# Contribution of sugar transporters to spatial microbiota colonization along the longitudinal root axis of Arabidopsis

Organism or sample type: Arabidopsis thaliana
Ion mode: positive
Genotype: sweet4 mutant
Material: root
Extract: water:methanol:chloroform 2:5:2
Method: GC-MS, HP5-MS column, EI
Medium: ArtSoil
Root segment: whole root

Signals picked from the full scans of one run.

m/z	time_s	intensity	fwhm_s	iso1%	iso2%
158.0	760	2.5e3	2	-	-
173.0	760	2.4e3	2	-	-
262.1	760	2.3e3	2	-	-
99.0	760	2.1e3	2	-	-
213.1	760	1.7e4	2	-	-
115.1	760	1.6e4	2	-	-
217.1	760	1.5e4	5	-	-
348.2	760	1.4e4	1	32	17
243.1	760	1.2e4	2	-	-
128.0	760	8.4e3	2	-	-
245.1	760	6.9e3	3	-	-
316.1	760	6.8e3	1	29	19
305.1	760	6.2e3	2	32	-
101.0	760	5.9e3	2	-	-
174.0	760	5.4e3	2	-	-
246.1	760	5.2e3	2	-	-
191.0	760	4.7e3	2	-	-
335.1	760	4.6e3	2	-	-
84.0	760	4.0e3	2	-	-
336.1	760	3.9e3	2	27	15
70.0	760	3.7e3	2	-	-
98.0	760	3.5e3	2	-	-
205.1	760	3.3e3	2	-	-
119.0	760	3.2e3	2	-	-
206.1	760	2.9e3	2	-	-
113.0	760	2.6e3	2	-	-
171.0	760	2.6e3	2	-	-
170.0	760	2.3e3	2	-	-
157.0	760	2.3e3	2	-	-
103.0	761	1.3e4	3	-	-
408.2	761	4.3e3	2	-	-
104.0	761	2.2e3	3	-	-
409.2	761	2.1e3	2	41	-
154.0	761	2.1e3	2	-	-
347.1	761	2.1e3	2	-	-
271.1	761	6.7e3	1	23	-
307.1	761	5.9e3	2	28	18
451.1	761	4.1e3	2	33	22
83.0	764	2.1e3	3	-	-
174.1	765	4.9e3	2	-	-
231.0	767	2.3e3	2	-	-
197.1	767	2.7e3	2	-	-
89.0	769	2.8e3	5	-	-
307.1	769	2.0e4	2	26	15
189.0	769	8.0e3	2	-	-
205.1	769	4.8e3	2	-	-
277.1	769	3.7e3	2	-	-
233.0	769	2.7e3	2	-	-
187.0	769	2.1e3	2	-	-
204.1	770	6.0e3	3	-	-
83.1	772	1.4e4	2	-	-
74.1	772	1.3e4	2	-	-
90.1	772	1.3e4	2	-	-
258.0	772	3.8e3	2	-	-
61.0	772	3.2e3	3	-	-
186.0	772	2.9e3	2	-	-
185.0	772	2.8e3	3	-	-
157.1	772	1.9e4	2	-	-
84.0	772	1.6e4	2	-	-
158.0	772	1.3e4	2	20	-
229.1	772	1.2e4	2	-	-
275.1	772	8.4e3	2	25	-
230.1	772	6.3e3	2	-	-
139.0	772	5.4e3	2	-	-
145.0	772	5.2e3	2	-	-
115.0	772	5.2e3	2	-	-
160.0	772	5.0e3	2	-	-
172.1	772	4.6e3	2	-	-
142.0	772	4.0e3	2	-	-
257.1	772	3.9e3	2	-	-
140.0	772	3.5e3	2	-	-
113.0	772	3.2e3	3	-	-
91.0	772	2.6e3	3	-	-
243.1	772	2.5e3	2	-	-
220.0	772	3.2e3	2	-	-
224.0	774	4.5e3	2	-	-
240.1	774	3.3e3	2	28	-
166.0	774	7.8e3	2	-	-
181.1	774	4.9e3	2	-	-
255.1	774	4.6e3	2	29	-
128.1	774	1.7e4	2	-	-
116.1	774	1.5e4	2	-	-
109.0	774	5.3e3	1	-	-
98.0	774	4.2e3	2	-	-
216.0	774	3.6e3	2	-	-
188.0	774	3.3e3	2	-	-
239.0	774	2.6e3	2	-	-
85.1	774	1.0e4	2	-	-
232.1	774	6.8e3	2	-	-
183.0	774	4.5e3	2	-	-
110.0	774	3.4e3	3	-	-
144.0	774	3.3e3	2	-	-
211.0	774	3.2e3	2	-	-
279.1	774	2.8e3	2	19	-
316.1	774	2.8e3	1	-	-
273.1	774	2.7e3	2	-	-
114.0	774	2.6e3	2	-	-
169.0	774	2.5e3	2	-	-
301.1	774	2.3e3	2	-	-
146.1	775	4.0e3	2	-	-
292.2	775	1.3e4	2	28	8
129.0	775	1.3e4	2	-	-
288.1	775	3.7e3	2	30	-
165.1	775	2.6e3	3	-	-
299.0	775	2.3e3	2	29	-
221.1	775	6.0e3	2	-	-
306.1	775	4.8e3	2	-	-
261.1	775	2.5e3	2	-	-
243.0	775	2.4e3	2	-	-
171.0	775	2.8e3	3	-	-
307.1	775	2.2e3	2	-	-
275.1	775	9.8e3	2	25	-
66.9	777	2.5e3	17	-	-
137.1	777	2.6e3	2	-	-
231.1	778	6.6e3	2	-	-
82.0	778	2.5e3	3	-	-
96.0	778	2.4e3	3	-	-
111.1	778	2.3e3	2	-	-
97.1	778	1.8e4	2	-	-
160.1	778	7.4e3	2	-	-
189.0	778	5.3e3	2	-	-
179.1	778	3.1e3	2	-	-
143.0	778	2.7e3	3	-	-
81.0	778	2.6e3	3	-	-
161.0	778	2.2e3	2	-	-
102.1	778	7.1e3	2	-	-
230.1	778	6.9e3	2	-	-
128.0	778	5.3e3	2	-	-
321.1	778	4.3e3	2	30	17
146.0	778	3.9e3	1	-	-
99.1	778	3.9e3	2	-	-
123.1	778	3.6e3	2	-	-
180.1	778	2.6e3	2	-	-
362.2	778	6.6e3	2	35	18
258.1	778	3.1e3	2	-	-
204.0	778	4.7e3	3	-	-
245.1	779	4.0e3	2	-	-
257.1	779	3.1e3	4	-	-
360.1	779	2.4e3	1	-	-
345.1	779	8.7e3	1	30	20
255.1	779	6.9e3	1	27	-
259.1	779	2.7e3	4	-	-
319.1	780	3.6e3	3	-	-
307.1	780	3.6e3	2	-	-
82.0	781	2.3e3	2	-	-
72.1	781	9.5e3	2	-	-
267.1	781	9.0e3	1	21	12
98.1	781	7.9e3	2	-	-
224.0	781	7.0e3	1	13	13
139.0	781	6.7e3	2	-	-
70.1	781	6.0e3	2	-	-
252.0	781	4.7e3	1	26	-
83.0	781	3.9e3	2	-	-
86.1	781	1.3e4	2	-	-
84.1	781	9.0e3	2	-	-
236.0	781	5.7e3	1	16	14
112.1	781	3.5e3	2	-	-
272.1	781	2.9e3	3	-	-
165.0	781	2.4e3	2	-	-
99.0	782	2.6e3	2	-	-
81.0	782	3.4e3	2	-	-
177.0	782	2.7e3	2	-	-
199.0	782	2.3e3	2	-	-
273.1	782	2.1e3	2	-	-
189.1	782	1.8e4	2	-	-
103.0	782	1.4e4	2	14	-
133.0	782	1.2e4	2	-	-
117.0	782	8.8e3	2	-	-
243.1	782	8.7e3	2	-	-
143.0	782	8.5e3	2	-	-
161.0	782	5.9e3	2	19	30
155.0	782	5.2e3	2	-	-
171.0	782	5.1e3	2	-	-
116.0	782	4.8e3	2	-	-
142.0	782	4.8e3	2	-	-
190.0	782	4.4e3	2	-	-
317.1	782	3.7e3	1	36	-
245.1	782	3.3e3	2	-	-
231.0	782	2.7e3	2	-	-
169.0	782	2.2e3	2	-	-
332.1	782	2.6e3	2	-	-
244.1	783	4.2e3	2	-	-
170.0	783	2.3e3	2	-	-
128.1	783	6.1e3	2	-	-
242.1	784	7.5e3	2	-	-
221.1	784	9.4e3	2	26	18
295.0	784	4.0e3	2	-	-
207.0	785	4.7e3	4	-	-
281.0	785	3.2e3	2	32	29
341.0	785	2.2e3	2	-	-
319.1	785	2.5e3	2	-	-
156.0	785	4.4e3	3	-	-
191.1	786	4.2e3	2	-	-
173.0	786	3.8e3	2	-	-
159.0	786	3.0e3	2	-	-
197.1	788	3.9e3	3	-	-
212.1	788	2.1e3	6	-	-
416.1	791	2.4e3	1	35	26
430.2	792	2.1e3	2	45	25
299.1	793	5.9e3	2	31	-
211.0	793	2.9e3	4	-	-
244.1	795	4.9e3	2	-	-
304.1	795	2.8e3	2	-	-
228.1	795	1.2e4	2	-	-
216.1	795	8.5e3	2	-	-
230.1	795	4.2e3	2	-	-
158.0	795	3.6e3	3	-	-
139.0	795	3.1e3	2	-	-
345.2	795	3.0e3	2	-	-
423.2	795	2.8e3	2	42	19
202.0	795	2.5e3	2	-	-
395.2	795	2.5e3	2	-	-
157.0	795	1.4e4	2	-	-
229.1	795	1.3e4	2	-	-
190.1	795	1.2e4	2	-	-
126.0	795	9.5e3	3	-	-
188.0	795	6.7e3	2	-	-
306.1	795	6.0e3	2	-	-
305.1	795	4.7e3	2	-	-
245.1	795	4.5e3	2	-	-
132.0	795	4.4e3	3	-	-
145.0	795	3.8e3	2	-	-
344.1	795	3.7e3	2	-	-
119.0	795	3.5e3	3	-	-
200.0	795	2.9e3	3	-	-
231.0	795	2.6e3	2	-	-
329.1	795	2.5e3	2	-	-
301.1	795	2.4e3	2	-	-
292.0	795	2.3e3	2	-	-
215.0	795	2.1e3	2	-	-
332.1	796	1.9e4	2	34	16
243.1	796	1.7e4	2	-	-
100.0	796	1.1e4	3	-	-
118.0	796	8.8e3	3	-	-
143.0	796	6.3e3	3	-	-
422.2	796	5.5e3	2	-	-
291.1	796	5.4e3	2	-	-
113.0	796	5.0e3	3	-	-
161.0	796	3.3e3	2	-	-
163.0	796	3.2e3	2	-	-
177.0	796	2.6e3	2	-	-
89.0	796	1.2e4	2	-	-
116.0	796	1.2e4	3	-	-
185.1	796	6.2e3	2	-	-
93.0	796	5.9e3	2	-	-
88.0	796	4.1e3	2	-	-
99.0	796	3.9e3	3	-	-
144.0	796	3.0e3	3	-	-
159.0	796	2.9e3	2	-	-
90.0	796	2.9e3	2	-	-
102.0	796	1.8e4	2	-	-
154.0	796	1.4e4	2	-	-
76.0	796	1.2e4	3	-	-
91.0	796	6.4e3	2	-	-
160.0	796	5.5e3	3	-	-
175.0	796	5.3e3	3	-	-
115.0	796	5.3e3	3	-	-
142.0	796	4.5e3	3	-	-
114.0	796	4.4e3	2	-	-
87.0	796	3.5e3	3	-	-
140.0	796	3.0e3	2	-	-
64.0	796	2.8e3	3	-	-
62.0	796	2.8e3	2	-	-
170.1	796	2.6e3	3	-	-
98.0	796	2.1e3	3	-	-
153.0	796	5.3e3	2	-	-
63.0	796	4.8e3	2	-	-
174.1	797	1.4e4	2	-	-
262.1	797	2.1e3	2	-	-
257.1	798	2.8e3	2	28	-
271.2	802	2.1e3	2	-	-
295.0	803	5.5e3	2	-	-
296.0	803	2.1e3	2	27	-
305.1	804	2.9e3	2	-	-
319.1	805	2.1e3	3	-	-
217.1	805	1.0e4	2	26	14
189.0	805	2.6e3	3	-	-
333.1	805	2.3e3	2	-	-
205.1	805	1.2e4	2	23	-
394.1	805	3.0e3	2	-	-
118.0	805	3.0e3	3	-	-
161.1	805	4.2e3	2	-	-
117.0	806	2.0e4	2	-	-
116.1	806	9.5e3	2	-	-
259.1	809	8.6e3	2	26	13
349.1	809	6.4e3	2	37	17
171.0	810	2.0e4	2	18	-
186.1	810	8.2e3	2	-	-
187.0	810	2.7e3	3	-	-
307.1	811	1.7e4	2	27	17
189.1	811	1.4e4	2	-	-
293.1	811	1.1e4	2	-	-
294.1	811	5.5e3	2	27	9
322.1	811	4.6e3	2	35	16
277.1	811	4.2e3	2	-	-
394.2	811	1.9e4	2	39	23
319.1	811	1.7e4	2	31	17
393.2	811	7.0e3	2	-	-
511.2	811	5.0e3	2	47	-
306.1	811	4.8e3	2	-	-
421.2	811	3.3e3	2	39	-
117.0	811	1.8e4	5	-	-
305.1	811	7.6e3	2	-	-
379.1	811	2.3e3	2	-	-
266.0	811	3.4e3	2	-	-
445.2	812	1.8e4	1	37	22
241.0	812	6.2e3	2	-	-
285.0	812	4.9e3	2	24	18
225.0	812	4.5e3	2	-	-
389.1	812	4.3e3	2	31	17
194.9	812	2.3e3	2	-	-
313.1	812	2.2e3	2	-	-
208.0	812	2.1e3	2	-	-
370.1	812	1.7e4	1	32	17
211.0	812	1.4e4	2	-	-
387.1	812	1.0e4	1	37	-
256.1	812	9.3e3	2	-	-
341.1	812	7.7e3	2	36	26
328.1	812	6.7e3	2	-	-
373.1	812	6.5e3	1	32	19
314.1	812	5.2e3	1	-	-
283.0	812	2.2e3	2	-	-
70.0	813	5.4e3	2	-	-
240.0	813	2.5e3	2	-	-
168.0	813	2.5e3	2	-	-
82.0	813	2.3e3	2	-	-
72.1	814	2.1e4	2	-	-
228.1	814	1.9e4	2	-	-
146.1	814	1.9e4	2	-	-
272.1	814	1.9e4	2	-	-
101.0	814	1.6e4	4	-	-
83.1	814	1.5e4	2	-	-
140.1	814	1.5e4	2	-	-
344.2	814	1.3e4	2	-	-
173.1	814	1.3e4	2	-	-
113.1	814	1.3e4	2	-	-
172.1	814	1.2e4	2	-	-
84.0	814	1.2e4	2	-	-
112.0	814	1.2e4	2	-	-
61.0	814	8.1e3	2	11	-
102.0	814	8.0e3	2	-	-
86.0	814	7.2e3	2	-	-
85.0	814	7.0e3	2	-	-
183.1	814	6.8e3	2	-	-
214.1	814	6.7e3	2	-	-
98.0	814	6.3e3	2	-	-
167.0	814	6.0e3	2	-	-
118.0	814	5.6e3	2	-	-
213.1	814	5.5e3	2	-	-
87.0	814	4.8e3	2	-	-
89.0	814	4.5e3	5	-	-
90.0	814	4.3e3	2	-	-
329.1	814	3.9e3	3	-	-
162.0	814	3.7e3	2	-	-
212.0	814	3.5e3	3	-	-
304.1	814	3.1e3	2	-	-
239.0	814	3.0e3	2	-	-
186.0	814	3.0e3	2	-	-
187.1	814	2.8e3	2	-	-
176.0	814	2.6e3	2	-	-
97.0	814	2.3e3	4	-	-
244.1	814	2.0e4	2	-	-
258.1	814	1.7e4	2	-	-
231.1	814	1.5e4	2	-	-
221.1	814	1.3e4	2	22	16
144.0	814	1.3e4	2	-	-
291.1	814	9.2e3	2	-	-
174.1	814	8.1e3	2	-	-
202.1	814	7.6e3	2	-	-
135.0	814	5.7e3	4	-	-
200.1	814	5.5e3	2	-	-
141.1	814	5.3e3	2	-	-
99.1	814	5.2e3	3	-	-
190.1	814	5.0e3	2	-	-
119.0	814	5.0e3	3	-	-
160.0	814	4.3e3	2	-	-
153.1	814	4.2e3	2	-	-
151.0	814	3.6e3	2	-	-
175.0	814	3.4e3	3	-	-
161.0	814	3.1e3	2	-	-
185.0	814	3.1e3	2	-	-
276.1	814	2.9e3	1	-	-
330.1	814	2.4e3	1	-	-
105.0	814	5.9e3	3	-	-
346.1	814	3.9e3	2	-	-
91.0	814	3.9e3	2	-	-
255.1	814	3.8e3	2	-	-
81.0	814	2.6e3	3	-	-
137.0	814	2.2e3	2	-	-
143.0	814	9.1e3	2	-	-
345.1	814	7.5e3	2	-	-
215.1	814	4.3e3	2	-	-
201.1	814	2.9e3	2	-	-
271.0	814	2.7e3	2	-	-
170.0	814	2.7e3	2	-	-
177.0	814	2.6e3	2	-	-
169.0	814	9.3e3	2	-	-
331.1	814	5.6e3	2	28	-
163.0	814	4.9e3	2	-	-
317.1	814	4.6e3	2	-	-
